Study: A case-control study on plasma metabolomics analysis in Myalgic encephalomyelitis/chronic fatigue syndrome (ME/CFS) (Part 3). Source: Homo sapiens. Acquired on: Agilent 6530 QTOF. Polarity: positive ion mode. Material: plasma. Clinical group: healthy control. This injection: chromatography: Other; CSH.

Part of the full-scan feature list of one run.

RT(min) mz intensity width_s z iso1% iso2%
0.44 144.102 2.4e4 2 - - -
0.45 132.135 1.7e4 3 1 15 -
0.45 301.143 1.4e4 3 - - -
0.46 173.078 7.7e4 2 - - -
0.46 217.104 7.1e4 2 - - -
0.46 162.113 2.8e4 2 - - -
0.46 139.051 1.9e4 2 - - -
0.46 261.131 1.6e4 2 - - -
0.46 388.253 1.6e4 3 1 24 -
0.46 195.122 1.1e5 3 1 11 -
0.46 151.096 5.2e4 3 1 9 -
0.46 239.148 3.1e4 3 - - -
0.46 168.122 2.2e4 3 - - -
0.46 300.198 1.9e4 2 - - -
0.46 344.228 1.8e4 3 - - -
0.46 212.149 1.7e4 2 - - -
0.46 256.175 1.7e4 2 - - -
0.47 209.137 1.8e4 2 - - -
0.49 203.138 2.5e4 2 - - -
0.49 172.132 2.1e4 2 - - -
0.49 223.152 2.0e4 2 - - -
0.50 130.159 3.8e5 3 1 11 -
0.50 133.077 3.1e4 2 - - -
0.50 216.159 3.0e4 2 - - -
0.50 215.132 1.6e4 3 - - -
0.50 270.216 1.6e4 2 - - -
0.51 217.154 9.7e4 2 - - -
0.51 198.148 2.5e4 2 - - -
0.51 186.146 1.8e4 2 - - -
0.51 200.072 1.9e4 5 - - -
0.51 122.060 1.4e4 7 - - -
0.52 200.164 3.2e4 2 1 16 -
0.52 251.184 1.4e4 2 - - -
0.54 207.158 9.8e4 2 - - -
0.54 224.184 1.9e4 2 - - -
0.55 244.190 3.1e5 2 1 18 -
0.55 226.180 1.8e5 2 - - -
0.55 288.227 7.8e4 2 1 21 -
0.55 266.172 6.2e4 2 1 14 -
0.55 331.294 4.3e4 2 1 22 -
0.55 345.309 1.8e4 2 - - -
0.56 214.179 4.2e4 3 1 16 -
0.59 297.195 4.0e4 3 - - -
0.60 298.200 1.7e4 2 - - -
0.61 228.195 2.6e5 3 1 18 -
0.61 272.233 5.3e4 3 1 21 -
0.61 250.177 2.6e4 3 1 15 -
0.61 315.298 2.6e4 3 - - -
0.64 327.263 3.3e4 2 - - -
0.67 453.368 3.7e4 2 1 33 8
0.70 225.201 4.9e4 2 - - -
0.70 286.143 3.1e4 3 1 21 -
0.72 272.257 2.6e4 2 - - -
0.76 122.062 1.7e4 13 - - -
0.78 301.284 3.2e4 2 - - -
0.79 341.279 3.3e5 2 1 26 4
0.79 428.383 6.9e4 2 1 30 5
0.79 385.316 3.0e4 3 - - -
0.79 442.399 2.5e4 2 1 29 -
0.83 225.209 1.8e4 5 - - -
0.85 214.252 2.4e5 3 1 17 2
0.90 331.218 2.6e4 2 1 25 -
0.90 230.247 2.4e4 3 1 15 -
1.00 468.307 2.0e4 3 1 23 -
1.01 448.325 7.2e4 3 1 30 9
1.05 267.185 8.9e5 2 1 30 -
1.10 422.372 3.2e4 3 1 23 -
1.10 494.324 2.1e4 4 1 31 -
1.13 286.273 4.1e5 3 1 21 3
1.13 268.262 7.2e4 2 1 21 -
1.15 520.338 4.1e4 3 1 30 -
1.16 568.339 2.8e4 3 1 38 9
1.20 122.063 1.4e4 21 - - -
1.21 482.323 1.9e4 3 1 29 -
1.22 544.339 1.2e5 3 1 33 9
1.24 520.339 4.6e5 3 1 32 6
1.29 247.226 5.5e4 2 1 15 -
1.29 264.252 2.9e4 2 1 19 -
1.30 308.278 3.4e4 3 1 21 -
1.30 291.253 2.5e4 3 - - -
1.30 269.209 1.4e4 2 - - -
1.35 466.292 4.9e4 3 1 23 5
1.36 496.339 1.7e5 3 1 28 6
1.39 372.345 1.4e4 2 1 24 -
1.44 546.355 2.2e4 5 1 38 -
1.49 187.060 1.6e4 157 - - -
1.49 188.055 1.5e4 139 - - -
1.49 496.338 2.0e6 3 1 26 6
1.49 518.320 3.7e4 3 1 31 -
1.49 991.671 3.1e4 2 1 60 25
1.49 122.056 1.5e4 2 - - -
1.51 522.354 3.6e4 3 1 40 -
1.58 403.231 4.9e4 3 1 19 -
1.58 490.336 1.8e4 2 1 37 -
1.61 722.504 1.5e4 4 1 42 13
1.62 678.478 1.6e4 4 1 44 -
1.63 634.452 1.9e4 3 1 36 11
1.64 590.425 1.6e4 4 1 40 -
1.64 546.398 1.5e4 3 1 38 -
1.64 122.063 1.4e4 7 - - -
1.65 522.354 2.1e5 3 1 31 5
1.68 400.342 1.5e4 3 - - -
1.69 510.355 3.1e4 4 1 31 -
1.77 122.061 1.4e4 7 - - -
1.78 174.127 4.0e4 3 1 18 -
1.79 284.330 1.7e4 3 1 28 -
1.84 510.354 4.4e5 4 1 30 6
1.84 426.356 1.6e4 3 1 30 -
2.08 524.370 3.1e4 4 1 39 -
2.26 524.370 5.1e5 4 1 32 7
2.35 360.361 4.2e4 3 1 31 -
2.35 410.261 1.4e4 3 1 39 -
2.47 286.228 1.8e4 4 1 28 -
2.50 369.383 6.0e4 4 1 25 4
2.50 122.065 1.5e4 7 - - -
2.59 282.278 1.6e4 3 - - -
2.66 377.213 2.1e4 2 - - -
2.69 430.387 1.4e4 4 1 26 15
2.73 425.197 1.6e4 77 - - -
2.83 374.325 2.4e4 3 1 31 -
2.83 357.299 2.3e4 3 1 27 -
2.88 473.430 1.6e5 3 1 32 6
2.88 226.181 1.3e5 3 - - -
2.88 430.363 1.1e5 3 1 30 6
2.88 228.195 7.7e4 3 1 16 -
2.88 487.445 5.1e4 3 1 35 6
2.88 408.308 2.9e4 3 - - -
2.88 244.190 2.2e4 3 - - -
2.88 208.169 2.2e4 3 - - -
2.88 445.390 1.6e4 3 1 31 -
2.92 439.212 1.6e4 12 - - -
2.94 327.287 1.7e4 3 - - -
2.95 345.298 4.5e4 3 1 21 -
2.96 518.368 3.5e4 3 1 31 -
2.96 588.445 1.5e4 3 1 44 -
2.99 843.583 1.4e4 2 2 96 -
2.99 122.059 1.4e4 17 - - -
3.00 487.446 4.9e4 2 1 36 -
3.00 821.568 1.7e4 2 2 101 -
3.00 445.390 1.7e4 3 - - -
3.01 473.430 1.3e5 2 1 36 5
3.01 430.363 9.4e4 3 1 35 -
3.01 228.196 8.0e4 3 1 16 -
3.01 244.190 5.2e4 3 1 15 -
3.01 799.556 2.2e4 2 2 87 -
3.01 459.414 1.6e4 3 - - -
3.01 777.541 2.8e4 2 2 87 -
3.01 408.308 2.8e4 3 1 34 6
3.01 444.380 1.4e4 2 - - -
3.02 546.917 2.2e4 77 - - -
3.03 345.299 3.9e5 3 1 25 4
3.03 367.281 3.1e5 2 1 24 -
3.03 362.325 2.3e5 3 1 25 4
3.03 327.288 5.8e4 3 1 28 -
3.03 522.879 5.8e4 5 1 28 10
3.03 733.516 4.0e4 2 2 85 -
3.03 755.529 3.7e4 2 2 80 -
3.03 714.604 2.8e4 2 1 45 17
3.03 301.141 1.5e4 27 1 25 -
3.03 741.614 1.5e4 2 1 45 -
3.04 388.392 3.0e4 3 - - -
3.04 775.161 1.6e4 2 1 40 -
3.05 712.005 4.2e4 2 1 18 -
3.06 689.491 5.4e4 2 2 77 -
3.06 432.401 1.7e4 5 1 31 -
3.06 667.477 5.3e4 3 2 78 -
3.06 446.416 1.9e4 5 1 28 -
3.07 645.464 6.1e4 3 2 70 -
3.07 213.190 3.3e4 5 1 14 -
3.07 425.197 1.7e4 5 1 18 -
3.08 623.451 5.5e4 2 2 75 -
3.09 601.438 5.4e4 2 2 65 -
3.09 439.212 1.4e4 4 1 17 -
3.10 211.193 9.9e4 6 - - -
3.10 579.424 5.0e4 2 2 54 -
3.10 239.224 3.5e4 5 - - -
3.10 225.208 9.7e4 5 1 14 33
3.11 557.411 4.2e4 2 2 59 -
3.11 1096.789 1.4e4 3 1 58 22
3.12 500.430 5.6e4 2 1 33 -
3.12 486.414 4.1e4 2 - - -
3.12 535.398 2.9e4 3 2 73 -
3.12 1052.763 1.7e4 2 1 47 17
3.13 513.386 1.9e4 3 2 66 -
3.13 1008.738 1.7e4 2 1 68 24
3.14 381.299 5.0e5 2 1 31 5
3.14 284.294 3.8e4 2 1 21 -
3.14 964.712 1.8e4 2 1 44 -
3.14 491.372 1.6e4 2 2 43 -
3.14 280.162 1.4e4 9 - - -
3.15 399.310 1.2e5 3 1 27 5
3.15 236.166 1.6e4 4 - - -
3.15 421.291 8.4e5 3 1 25 4
3.15 920.685 1.5e4 3 1 57 -
3.16 416.335 1.3e6 3 1 27 4
3.16 443.347 1.6e5 4 1 31 6
3.16 339.288 8.3e4 3 1 23 4
3.16 437.266 2.4e4 3 1 29 -
3.16 876.660 1.6e4 2 1 48 -
3.16 811.567 1.5e4 4 1 51 20
3.17 413.265 2.3e4 4 1 32 -
3.18 832.634 1.5e4 2 1 50 15
3.19 472.398 2.1e4 3 1 43 13
3.19 458.384 2.0e4 3 1 30 -
3.20 500.429 6.6e4 3 1 30 -
3.20 486.414 4.5e4 3 1 35 -
3.22 310.309 1.9e4 3 1 29 -
3.23 366.263 3.1e4 15 - - -
3.23 300.288 1.5e4 4 1 29 -
3.24 565.944 2.7e4 129 1 28 7
3.25 563.943 1.6e5 137 - - -
3.25 576.416 2.3e4 2 1 36 -
3.25 547.925 1.4e4 76 - - -
3.25 122.062 1.4e4 9 - - -
3.27 564.944 6.3e4 132 - - -
3.28 359.314 1.5e4 10 - - -
3.30 628.194 1.8e4 2 1 55 41
3.30 879.610 2.1e4 2 2 90 -
3.30 592.418 1.5e4 3 3 93 -
3.31 857.596 2.4e4 2 2 100 -
3.31 577.744 1.6e4 2 3 100 -
3.32 835.584 3.4e4 2 2 93 -
3.32 563.066 2.0e4 2 3 88 -
3.33 561.948 2.9e4 119 - - -
3.34 813.571 4.4e4 2 2 93 -
3.34 548.393 2.4e4 2 3 80 -
3.34 533.716 1.7e4 3 3 92 -
3.35 791.558 5.4e4 2 2 97 -
3.35 769.545 6.9e4 3 2 82 -
3.35 519.041 1.4e4 3 3 101 -
3.36 747.531 8.0e4 2 2 88 -
3.37 725.519 8.7e4 3 2 84 -
3.39 703.506 9.3e4 3 2 80 -
3.40 122.058 1.6e4 7 - - -
3.40 681.492 1.1e5 2 2 77 -
3.41 659.479 1.1e5 3 2 72 -
3.41 568.425 7.0e4 3 1 44 11
3.42 637.466 9.9e4 2 2 70 -
3.42 567.416 1.9e4 3 - - -
3.42 1256.897 1.8e4 3 1 68 29
3.44 391.283 7.6e5 2 1 26 5
3.44 478.388 5.2e5 3 1 36 7
3.44 492.404 1.8e5 3 1 32 8
3.44 803.542 1.4e5 2 1 59 16
3.44 413.265 9.4e4 3 1 27 5
3.44 615.453 9.3e4 3 2 62 -
3.44 435.320 8.2e4 3 1 33 -
3.44 149.023 5.5e4 3 1 10 -
3.44 464.372 3.9e4 3 1 34 10
3.44 450.355 2.1e4 4 1 30 -
3.44 1212.873 2.0e4 3 1 73 29
3.45 593.441 7.7e4 3 2 71 -
3.45 1168.847 2.2e4 3 1 61 30
3.46 482.283 2.4e4 2 1 32 -
3.46 371.315 1.9e4 3 - - -
3.46 481.276 1.7e4 2 - - -
3.47 571.428 7.8e4 3 2 58 -
3.47 1124.821 2.6e4 3 1 59 23
3.48 549.924 7.0e4 5 1 23 11
3.48 549.415 6.5e4 2 1 24 -
3.49 1080.797 2.7e4 2 - - -
3.50 338.341 4.2e4 3 1 26 -
3.50 1036.768 2.6e4 3 1 67 27
3.50 527.402 4.8e4 3 2 60 -
3.52 505.388 3.5e4 3 2 61 -
3.52 992.743 2.7e4 3 1 54 17
3.52 636.459 1.5e4 3 - - -
3.53 425.196 2.1e4 13 - - -
3.54 948.717 2.7e4 3 1 54 20
3.54 483.376 2.1e4 3 2 57 -
3.55 904.691 2.8e4 3 1 56 19
3.58 860.667 2.8e4 3 1 53 17
3.59 816.640 2.7e4 3 1 47 12
3.60 239.224 4.3e4 14 - - -
3.60 439.212 1.5e4 13 - - -
3.61 227.205 3.8e4 30 - - -
3.62 772.615 2.1e4 3 1 45 18
3.64 368.423 4.9e4 5 1 28 4
3.64 728.586 2.0e4 3 1 35 -
3.65 312.325 1.7e4 3 1 22 -
3.67 684.559 1.6e4 3 1 47 -
3.69 338.341 3.2e5 3 1 29 4
3.69 675.675 3.2e5 2 1 50 13
3.69 382.378 1.4e5 3 1 30 5
3.69 360.322 9.6e4 2 1 25 -
3.69 702.213 2.3e4 3 1 70 61
3.69 860.214 2.2e4 3 1 56 20
3.69 697.655 1.4e4 2 1 41 -
3.69 413.265 1.7e4 4 1 35 -
3.70 425.444 1.8e4 5 1 37 -
3.71 439.461 2.1e4 5 1 37 -
3.79 419.315 1.8e4 17 1 27 -
3.79 506.419 1.6e4 16 - - -
3.86 227.205 4.6e4 63 - - -
3.93 425.196 2.5e4 31 - - -
4.03 366.371 2.5e4 3 1 29 -
4.10 439.212 2.1e4 31 - - -
4.12 776.232 1.4e4 3 - - -
4.14 570.442 1.6e4 4 1 47 -
4.17 675.542 2.2e5 4 1 40 11
4.18 122.059 1.4e4 7 - - -
4.24 439.377 9.7e4 4 1 33 8
4.25 544.492 6.7e4 6 - - -
4.26 935.750 1.5e5 3 1 64 22
4.26 479.373 7.0e4 4 1 31 6
4.26 501.425 5.4e4 5 1 41 10
4.26 778.538 1.7e4 4 1 45 -
4.27 474.414 2.1e5 4 1 32 7
4.27 701.558 2.0e5 5 1 45 12
4.27 257.210 5.6e4 4 1 18 -
4.27 457.388 3.7e4 4 1 33 8
4.27 530.477 2.7e4 6 1 40 11
4.28 516.461 2.8e4 6 1 35 -
4.28 558.508 1.0e5 6 1 36 9
4.28 545.496 2.6e4 6 1 29 -
4.29 186.057 7.3e4 111 - - -
4.33 804.553 1.5e4 6 1 45 -
4.34 226.211 2.1e4 63 - - -
4.35 241.221 1.7e4 29 1 24 -
4.40 225.208 1.3e5 64 - - -
4.40 754.536 3.3e4 5 1 47 14
4.41 239.224 4.9e4 62 - - -
4.44 212.196 2.0e4 65 - - -
4.46 689.558 1.1e5 4 1 44 11
4.46 830.569 2.2e4 5 1 69 22
4.47 730.537 8.3e4 4 1 46 15
4.48 122.058 1.5e4 5 - - -
4.53 792.554 1.5e4 5 1 54 -
4.57 780.554 5.3e5 4 1 53 -
4.57 806.569 1.8e5 5 1 53 15
4.58 802.535 1.5e4 4 1 53 -
4.65 756.553 1.3e5 16 1 51 14
4.66 122.056 1.4e4 18 - - -
4.67 782.568 3.5e5 6 1 50 15
4.67 768.554 3.2e4 6 1 47 15
4.71 512.502 2.5e4 12 - - -
4.76 1406.137 4.0e4 4 1 85 39
4.77 744.553 1.1e5 6 1 47 13
4.77 725.555 7.8e4 5 1 45 12
4.78 1550.112 1.4e4 4 1 90 53
4.79 1509.133 8.8e4 4 1 95 49
4.79 376.394 2.4e4 2 1 28 -
4.80 703.573 2.1e6 6 1 46 11
4.80 862.623 3.1e4 3 1 57 -
4.80 577.516 1.8e4 2 1 39 10
4.81 522.879 5.6e4 10 1 28 12
4.82 1612.128 2.6e5 4 1 105 65
4.82 1512.130 1.9e4 4 - - -
4.82 806.567 5.1e6 5 1 56 20
4.82 828.550 1.2e5 4 1 51 18
4.82 764.558 3.6e4 5 1 47 -
4.82 1588.127 2.3e4 5 1 102 62
4.82 864.622 2.2e4 5 1 64 28
4.82 1693.121 1.5e4 4 1 106 56
4.83 886.510 1.8e4 4 - - -
4.83 1513.108 1.4e4 4 1 79 -
4.85 627.534 2.3e5 6 1 46 13
4.85 887.562 1.0e5 5 1 56 18
4.85 904.590 4.1e4 5 1 54 20
4.86 706.539 2.2e5 4 1 42 12
4.87 832.584 3.0e5 4 1 53 19
4.87 369.350 2.4e5 5 1 33 5
4.87 794.569 4.6e4 5 1 50 16
4.87 909.544 3.1e4 4 1 49 21
4.87 776.578 3.1e4 4 1 49 24
4.87 790.571 1.6e4 4 1 45 -
4.87 751.570 1.5e4 5 1 71 -
4.87 729.589 8.9e5 4 1 47 12
4.88 770.569 5.2e4 6 1 53 18
4.88 858.599 2.2e4 3 1 51 24
4.88 156.113 1.4e4 17 - - -
4.89 766.572 3.4e4 6 1 47 20
4.89 425.196 1.7e4 7 1 14 -
4.89 416.363 1.5e4 3 - - -
4.90 211.193 1.4e5 8 - - -
4.90 603.534 9.1e4 3 1 43 11
4.90 213.190 5.1e4 5 - - -
4.90 863.562 2.3e4 2 1 54 -
4.90 241.221 1.7e4 5 1 17 -
4.92 840.620 1.5e4 6 1 63 30
4.95 732.554 2.7e5 7 1 46 13
4.95 1514.112 5.1e4 3 1 92 -
4.96 764.527 2.2e4 4 1 51 -
4.96 862.509 1.8e4 5 1 52 -
4.96 782.567 5.1e6 5 1 54 16
4.96 1564.128 5.3e5 4 1 100 53
4.96 804.551 1.9e5 5 1 50 -
4.96 1586.109 3.2e4 4 1 104 86
4.96 1628.099 3.1e4 4 1 99 60
4.98 705.589 7.5e4 6 1 45 13
5.00 1590.142 1.2e5 4 1 93 49
5.01 1616.147 1.5e4 5 1 111 54
5.01 808.584 8.8e5 6 1 51 14
5.01 820.583 3.4e4 10 1 49 -
5.01 812.548 3.0e4 8 1 63 18
5.01 830.564 2.8e4 5 1 59 -
5.01 1604.105 1.5e4 3 1 95 -
5.02 1540.126 2.4e5 4 1 97 -
5.02 1562.108 1.5e4 3 1 113 -
5.04 1567.141 1.2e5 9 - - -
